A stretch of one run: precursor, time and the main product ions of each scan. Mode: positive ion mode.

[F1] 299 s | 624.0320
Mass	relative abundance
393.970	35
413.976	26
455.987	26
475.992	34
477.988	51
540.005	124
541.008	22
558.015	52
622.028	999
624.029	20

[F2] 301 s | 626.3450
Mass	relative abundance
288.938	44
478.992	53
479.999	46
541.007	135
542.008	47
559.019	49
622.021	65
623.029	999
624.030	381
626.346	788

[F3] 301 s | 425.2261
Mass	relative abundance
133.099	707
185.136	663
189.043	964
196.093	699
219.096	707
262.137	654
278.008	654
309.102	742
331.215	654
423.228	999

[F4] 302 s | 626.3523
Mass	relative abundance
177.111	76
456.989	54
541.009	117
542.004	77
559.017	75
622.020	62
623.029	999
624.031	473
624.323	66
626.345	443

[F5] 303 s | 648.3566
Mass	relative abundance
133.083	43
166.091	27
221.138	31
252.121	36
499.532	29
570.297	29
645.345	58
645.842	48
646.369	32
648.359	999

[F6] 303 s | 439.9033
Mass	relative abundance
135.004	312
207.052	275
233.069	323
268.922	290
277.090	435
278.101	442
341.240	305
437.899	999
438.233	446
439.900	795

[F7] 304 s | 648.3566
Mass	relative abundance
133.082	43
341.249	39
497.289	34
501.434	34
507.356	40
521.384	34
622.027	43
645.350	42
645.870	37
648.359	999

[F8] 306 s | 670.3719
Mass	relative abundance
133.088	52
166.089	64
244.133	39
515.814	38
602.019	45
622.021	39
667.361	71
667.864	70
668.330	35
670.370	999

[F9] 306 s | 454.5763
Mass	relative abundance
177.121	268
183.069	398
196.087	264
218.098	422
227.098	268
233.070	312
262.119	635
277.101	261
392.181	278
452.912	999

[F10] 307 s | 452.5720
Mass	relative abundance
138.030	531
145.014	580
152.060	793
233.070	749
277.098	631
313.217	556
323.230	730
341.234	999
438.266	500
448.702	500

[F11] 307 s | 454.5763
Mass	relative abundance
132.100	287
133.083	627
177.113	461
207.047	325
233.069	290
277.096	356
292.975	279
365.147	294
393.204	333
452.912	999

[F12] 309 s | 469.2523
Mass	relative abundance
110.073	421
133.087	309
189.042	579
233.071	719
240.113	757
277.091	477
359.249	379
448.203	326
467.252	778
469.248	999

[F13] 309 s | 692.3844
Mass	relative abundance
110.068	48
270.157	61
443.975	48
477.981	61
540.008	107
602.023	159
639.999	55
649.981	57
658.493	49
692.385	999

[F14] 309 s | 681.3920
Mass	relative abundance
129.100	169
133.087	351
166.092	207
171.109	221
213.093	147
540.010	159
567.290	165
622.030	999
623.022	300
678.882	141

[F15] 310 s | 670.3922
Mass	relative abundance
120.083	797
133.082	999
143.079	535
155.103	580
166.091	651
240.138	545
602.030	661
622.026	681
623.024	560
668.369	515

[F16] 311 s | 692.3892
Mass	relative abundance
102.067	129
133.086	199
144.083	103
456.979	102
540.000	186
602.024	314
622.018	131
622.060	127
668.991	105
692.386	999

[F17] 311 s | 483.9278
Mass	relative abundance
100.990	310
146.032	180
163.025	204
177.112	213
193.067	277
240.105	189
277.103	356
481.921	514
482.258	670
483.926	999

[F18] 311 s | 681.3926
Mass	relative abundance
129.100	149
171.114	135
174.092	103
213.084	109
298.213	106
539.993	208
572.580	109
622.028	999
623.028	155
628.262	106

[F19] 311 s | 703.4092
Mass	relative abundance
122.066	186
133.082	423
166.085	194
177.113	297
349.180	259
357.888	194
602.027	302
644.002	999
644.992	257
657.372	310

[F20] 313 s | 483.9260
Mass	relative abundance
102.069	400
133.084	500
155.096	420
177.111	344
189.038	331
227.101	387
393.214	301
481.275	397
481.924	999
482.253	509

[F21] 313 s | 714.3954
Mass	relative abundance
133.087	232
166.089	135
187.103	114
234.137	93
341.164	93
410.045	87
487.366	86
622.031	100
712.408	102
714.393	999

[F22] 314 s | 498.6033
Mass	relative abundance
111.037	151
133.085	146
144.071	177
177.113	186
233.069	228
251.075	302
277.102	148
496.600	956
496.931	468
498.603	999

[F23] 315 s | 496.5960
Mass	relative abundance
133.084	479
144.077	476
149.034	457
174.072	380
196.086	505
207.054	446
233.065	523
283.179	406
321.122	391
496.600	999

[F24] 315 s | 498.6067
Mass	relative abundance
124.076	278
133.084	525
146.089	270
240.111	232
393.213	369
437.235	236
482.270	266
496.601	270
496.929	712
498.603	999

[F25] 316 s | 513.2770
Mass	relative abundance
133.086	232
183.076	84
188.103	122
193.067	102
227.101	130
251.083	138
277.093	179
511.271	596
511.609	391
513.279	999

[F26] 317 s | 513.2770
Mass	relative abundance
133.085	320
135.051	159
177.113	184
309.064	189
443.179	159
496.933	153
511.115	153
511.271	626
511.605	568
513.281	999

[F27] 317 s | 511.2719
Mass	relative abundance
133.085	421
144.076	465
166.088	295
177.112	655
305.162	244
393.211	354
397.703	244
404.182	216
481.263	218
511.275	999

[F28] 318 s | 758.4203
Mass	relative abundance
102.066	200
133.083	131
146.094	117
166.087	112
313.964	120
316.115	126
444.332	109
572.285	120
695.052	118
758.418	999

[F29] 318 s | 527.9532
Mass	relative abundance
130.065	119
133.087	245
144.078	151
177.111	213
213.087	104
233.066	161
277.095	129
525.945	450
526.282	642
527.954	999

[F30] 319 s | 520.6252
Mass	relative abundance
97.905	166
133.085	999
144.076	892
152.059	267
166.090	399
177.111	344
189.046	230
221.141	278
391.216	180
481.253	245

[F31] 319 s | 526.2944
Mass	relative abundance
133.086	999
139.031	749
161.045	572
174.073	550
177.111	844
207.056	599
221.133	772
251.082	494
309.120	511
502.267	538

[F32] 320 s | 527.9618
Mass	relative abundance
124.079	249
133.084	999
144.076	366
146.093	200
177.113	400
199.093	253
349.177	174
375.195	172
525.942	455
526.288	280

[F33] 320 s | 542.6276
Mass	relative abundance
139.033	139
144.077	167
166.093	111
174.071	108
177.111	145
233.068	102
251.072	100
540.623	453
540.957	685
542.627	999

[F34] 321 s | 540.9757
Mass	relative abundance
123.037	450
129.105	526
133.083	710
137.032	439
144.074	981
166.086	999
189.044	814
321.128	456
365.148	572
525.284	514

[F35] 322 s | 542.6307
Mass	relative abundance
133.085	130
144.076	133
166.085	126
177.111	153
221.136	214
284.130	104
525.298	96
540.619	613
540.955	294
542.630	999

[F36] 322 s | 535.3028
Mass	relative abundance
124.077	327
133.084	999
144.073	428
164.984	251
166.090	514
177.111	837
188.101	295
196.083	215
221.140	268
294.172	217

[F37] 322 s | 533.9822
Mass	relative abundance
102.066	495
124.078	468
133.084	999
137.061	371
144.076	319
155.095	476
166.087	278
177.112	482
382.192	239
490.244	300

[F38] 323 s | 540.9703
Mass	relative abundance
124.078	339
133.087	859
144.075	317
146.093	286
166.092	371
177.111	999
190.120	311
218.097	297
265.164	278
393.214	286

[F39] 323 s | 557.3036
Mass	relative abundance
133.086	144
144.075	82
188.104	90
189.040	80
232.127	86
233.066	67
277.095	98
555.300	193
555.630	274
557.303	999

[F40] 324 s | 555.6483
Mass	relative abundance
120.080	581
133.084	493
134.090	390
144.079	792
155.068	485
166.088	999
177.110	419
219.126	419
325.221	386
393.200	398

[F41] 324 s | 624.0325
Mass	relative abundance
393.970	21
413.975	19
415.973	20
455.986	31
475.993	22
477.989	46
540.006	129
558.017	38
622.029	999
624.034	25

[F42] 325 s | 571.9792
Mass	relative abundance
133.086	239
144.075	82
159.096	67
166.090	104
177.116	145
188.100	73
201.121	81
569.974	302
570.311	264
571.978	999

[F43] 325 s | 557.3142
Mass	relative abundance
102.067	700
133.085	873
144.076	992
146.090	622
166.089	521
177.112	999
222.143	440
327.196	418
555.301	785
555.626	989

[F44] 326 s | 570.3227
Mass	relative abundance
133.085	623
144.074	999
152.062	444
155.068	383
166.088	804
177.112	743
188.099	425
221.137	328
232.129	373
233.067	308

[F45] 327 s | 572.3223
Mass	relative abundance
102.066	258
133.086	811
144.076	293
166.092	493
177.112	547
188.103	263
569.972	263
570.299	460
570.648	310
572.317	999

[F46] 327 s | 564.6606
Mass	relative abundance
102.069	292
124.079	169
131.061	227
133.086	999
144.075	128
155.096	202
177.112	485
188.102	189
199.123	148
221.136	195

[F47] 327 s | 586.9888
Mass	relative abundance
133.086	150
144.074	270
177.111	178
188.101	127
232.128	85
558.020	188
584.646	138
584.982	264
585.320	194
586.990	999

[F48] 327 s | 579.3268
Mass	relative abundance
102.066	227
131.064	254
133.087	841
144.077	999
166.089	240
177.110	307
188.098	491
196.085	248
321.121	260
557.635	276

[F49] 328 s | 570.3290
Mass	relative abundance
113.035	307
129.101	328
133.084	999
144.077	547
166.090	561
177.110	801
195.074	275
221.133	387
254.144	360
481.260	349

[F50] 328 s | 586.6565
Mass	relative abundance
124.079	150
133.086	306
144.075	221
166.089	215
177.111	284
221.137	116
558.020	117
584.656	292
584.985	209
586.657	999

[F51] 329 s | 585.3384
Mass	relative abundance
102.068	337
133.083	931
144.077	627
146.092	293
155.098	570
177.112	999
233.064	299
525.284	286
558.015	442
558.023	354

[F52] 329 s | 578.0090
Mass	relative abundance
102.067	376
124.077	206
133.085	999
144.075	328
146.094	479
155.096	146
166.088	319
177.110	484
221.136	154
353.201	179

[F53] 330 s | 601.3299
Mass	relative abundance
102.065	107
133.085	251
144.076	184
161.046	140
166.088	130
177.111	228
188.104	136
599.327	366
599.660	225
601.332	999

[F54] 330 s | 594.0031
Mass	relative abundance
102.064	380
124.079	330
133.085	999
144.075	568
155.098	298
166.091	650
177.112	783
188.103	427
221.138	328
232.122	301

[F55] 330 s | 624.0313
Mass	relative abundance
393.970	30
413.976	16
455.987	24
475.993	24
477.989	46
540.004	133
541.006	20
558.015	37
622.028	999
624.031	28

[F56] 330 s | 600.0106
Mass	relative abundance
102.068	504
133.085	934
144.076	642
145.076	299
155.101	374
166.090	773
177.112	999
178.116	341
210.112	462
221.140	321

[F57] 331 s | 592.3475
Mass	relative abundance
102.067	509
120.048	278
124.077	325
131.071	236
133.085	999
144.076	346
146.093	263
177.110	613
199.123	240
571.974	221

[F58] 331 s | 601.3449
Mass	relative abundance
124.080	253
133.085	999
144.075	577
146.094	201
175.093	191
177.110	311
188.107	177
349.184	198
599.320	314
599.668	177

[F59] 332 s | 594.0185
Mass	relative abundance
102.066	493
124.079	222
133.086	999
144.075	212
146.090	140
159.097	106
177.083	118
177.112	345
188.101	127
572.342	102

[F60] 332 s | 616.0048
Mass	relative abundance
133.085	167
144.076	91
146.093	97
155.097	88
166.090	203
177.111	280
188.103	211
614.005	363
614.339	395
616.004	999

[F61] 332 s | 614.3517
Mass	relative abundance
133.086	923
139.036	283
144.078	571
155.099	412
166.088	387
177.111	999
188.105	412
221.136	235
232.130	276
391.182	262

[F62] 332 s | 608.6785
Mass	relative abundance
102.066	534
124.079	519
133.086	999
134.084	277
144.076	335
155.095	216
168.105	206
175.092	293
177.113	684
586.653	265

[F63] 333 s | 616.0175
Mass	relative abundance
102.066	345
124.078	336
133.086	707
144.076	381
155.095	238
166.088	376
177.111	999
188.100	225
613.999	372
614.334	572

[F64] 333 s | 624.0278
Mass	relative abundance
393.970	26
413.975	21
415.971	18
455.988	26
475.993	23
477.988	45
540.004	113
558.015	40
622.028	999
624.031	30

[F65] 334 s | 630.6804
Mass	relative abundance
102.069	166
133.085	237
144.079	289
166.090	326
177.112	330
188.103	196
569.313	164
628.682	526
629.007	262
630.681	999

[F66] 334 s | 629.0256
Mass	relative abundance
102.067	352
131.070	262
133.085	999
144.077	696
166.087	462
177.112	716
188.101	389
237.131	391
613.340	240
622.023	210

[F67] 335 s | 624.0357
Mass	relative abundance
393.971	37
413.975	20
415.972	21
455.986	26
475.991	24
477.987	51
540.005	123
558.014	36
622.028	999
624.031	25

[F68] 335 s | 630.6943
Mass	relative abundance
124.081	255
133.086	999
144.074	520
155.096	270
166.091	451
177.113	815
188.103	287
221.137	338
628.674	403
629.011	350

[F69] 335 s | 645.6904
Mass	relative abundance
102.066	120
133.085	228
166.090	164
173.127	117
177.112	154
227.108	146
643.348	252
643.686	193
644.009	143
645.690	999

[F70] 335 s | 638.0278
Mass	relative abundance
102.067	999
124.080	565
133.086	674
144.074	386
155.100	282
166.089	462
177.114	886
210.115	368
254.147	308
602.013	340

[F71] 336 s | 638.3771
Mass	relative abundance
102.068	275
124.080	368
133.085	999
144.077	386
155.099	323
168.103	213
177.113	659
188.102	346
221.135	210
602.015	376

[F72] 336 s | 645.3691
Mass	relative abundance
133.084	999
144.076	195
146.094	232
166.088	196
177.113	794
178.117	199
188.104	303
221.131	195
643.341	408
643.692	253

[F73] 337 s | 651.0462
Mass	relative abundance
102.063	204
111.071	277
124.077	292
133.085	799
144.074	529
146.095	207
155.097	431
166.088	438
177.113	999
188.104	229

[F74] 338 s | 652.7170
Mass	relative abundance
102.065	472
124.081	675
129.103	340
133.085	999
144.074	392
155.098	267
166.090	244
177.112	408
188.101	351
232.131	240

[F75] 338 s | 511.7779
Mass	relative abundance
133.087	593
139.031	644
144.076	634
166.092	999
177.109	604
233.072	559
251.077	542
262.127	559
321.118	549
511.776	822

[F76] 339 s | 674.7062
Mass	relative abundance
102.067	279
129.100	223
133.085	344
144.073	642
146.089	252
155.096	258
177.110	571
672.698	327
673.030	310
674.706	999

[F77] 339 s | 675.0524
Mass	relative abundance
102.066	678
120.084	331
124.080	439
133.084	999
144.077	413
166.089	493
177.110	719
188.104	362
221.139	349
673.033	737

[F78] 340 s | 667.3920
Mass	relative abundance
102.071	375
124.080	505
133.086	999
144.076	635
166.093	717
177.112	803
184.052	337
207.113	429
221.135	396
622.030	942

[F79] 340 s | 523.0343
Mass	relative abundance
133.085	975
144.075	852
152.060	420
174.071	591
177.110	968
196.081	564
262.117	408
521.286	441
521.528	999
523.036	830

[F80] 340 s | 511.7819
Mass	relative abundance
102.065	540
124.082	441
133.085	999
137.060	406
144.076	691
152.057	444
177.112	553
196.085	406
233.067	482
437.220	416

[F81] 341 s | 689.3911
Mass	relative abundance
102.069	444
133.084	444
144.077	292
166.090	408
177.114	671
540.000	587
602.020	415
687.386	430
687.693	566
689.382	999

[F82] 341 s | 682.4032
Mass	relative abundance
102.068	628
124.077	385
133.084	893
134.086	255
144.079	330
146.098	259
155.098	275
166.087	269
177.113	819
622.025	999

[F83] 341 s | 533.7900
Mass	relative abundance
133.085	618
144.074	999
161.044	479
166.090	877
174.073	604
177.110	761
210.112	660
531.292	548
532.281	660
533.793	671

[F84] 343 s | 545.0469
Mass	relative abundance
166.088	370
168.100	244
177.111	388
204.073	278
218.098	288
227.105	300
233.066	250
543.295	861
543.538	526
545.048	999

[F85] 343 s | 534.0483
Mass	relative abundance
102.066	779
124.079	440
133.085	999
144.076	420
177.111	486
196.082	267
262.127	293
525.274	370
532.284	310
532.530	221

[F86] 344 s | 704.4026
Mass	relative abundance
124.082	519
133.085	722
136.072	390
144.073	469
188.102	433
349.182	376
603.014	390
644.003	999
702.393	483
704.398	985

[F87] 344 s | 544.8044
Mass	relative abundance
102.068	436
124.083	442
133.084	999
144.075	662
166.090	413
174.070	403
177.112	964
188.101	357
189.039	366
221.137	527

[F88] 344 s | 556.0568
Mass	relative abundance
131.058	535
133.085	999
144.075	914
166.087	394
177.114	707
188.106	373
221.137	367
233.073	462
554.549	500
556.061	725

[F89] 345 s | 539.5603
Mass	relative abundance
124.079	306
133.084	999
144.077	780
166.087	286
177.113	405
189.044	349
218.101	250
240.113	297
262.126	261
537.308	297

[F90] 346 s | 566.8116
Mass	relative abundance
133.086	304
144.077	667
161.043	388
166.090	812
177.113	512
196.081	305
199.096	326
221.138	304
479.242	311
566.811	999

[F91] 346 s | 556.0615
Mass	relative abundance
102.066	721
124.081	734
133.086	999
144.076	756
146.091	316
166.088	479
177.111	720
196.083	324
233.068	425
554.297	366

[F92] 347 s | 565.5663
Mass	relative abundance
102.066	356
124.079	320
131.058	239
133.085	999
144.075	559
146.092	255
166.089	340
177.111	694
188.101	300
565.569	340

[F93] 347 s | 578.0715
Mass	relative abundance
102.066	392
133.084	823
144.076	765
166.088	914
177.110	999
221.135	386
232.130	348
576.310	530
576.561	581
578.071	884

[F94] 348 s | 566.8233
Mass	relative abundance
102.067	376
124.078	427
133.086	999
134.087	196
144.076	430
152.055	262
155.098	401
177.111	559
189.041	220
221.141	242

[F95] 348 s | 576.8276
Mass	relative abundance
102.068	343
124.078	621
133.085	876
144.075	999
166.089	766
177.112	536
188.104	463
221.138	398
233.071	373
481.250	511

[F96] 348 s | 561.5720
Mass	relative abundance
102.066	382
133.086	999
144.074	448
166.088	443
174.068	257
175.087	443
177.110	439
210.117	299
221.136	389
437.224	290

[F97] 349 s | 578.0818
Mass	relative abundance
102.065	404
133.085	999
144.075	352
146.092	390
166.089	281
177.110	416
233.064	183
573.314	205
576.309	188
576.553	208

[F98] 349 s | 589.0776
Mass	relative abundance
133.084	999
144.076	943
146.095	569
166.092	543
177.112	920
188.102	655
218.093	407
419.225	435
587.568	532
589.071	480

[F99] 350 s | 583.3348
Mass	relative abundance
102.068	257
124.080	333
133.086	999
144.076	225
146.092	212
175.086	168
177.111	636
188.103	211
199.120	169
482.261	175

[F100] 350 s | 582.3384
Mass	relative abundance
102.066	708
124.080	613
133.087	999
144.076	787
146.094	529
166.088	737
174.070	403
177.114	822
221.139	715
277.096	391

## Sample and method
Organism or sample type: Homo sapiens
Instrument: maXis
Sample: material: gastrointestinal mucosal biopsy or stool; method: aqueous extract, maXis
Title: Human dataset
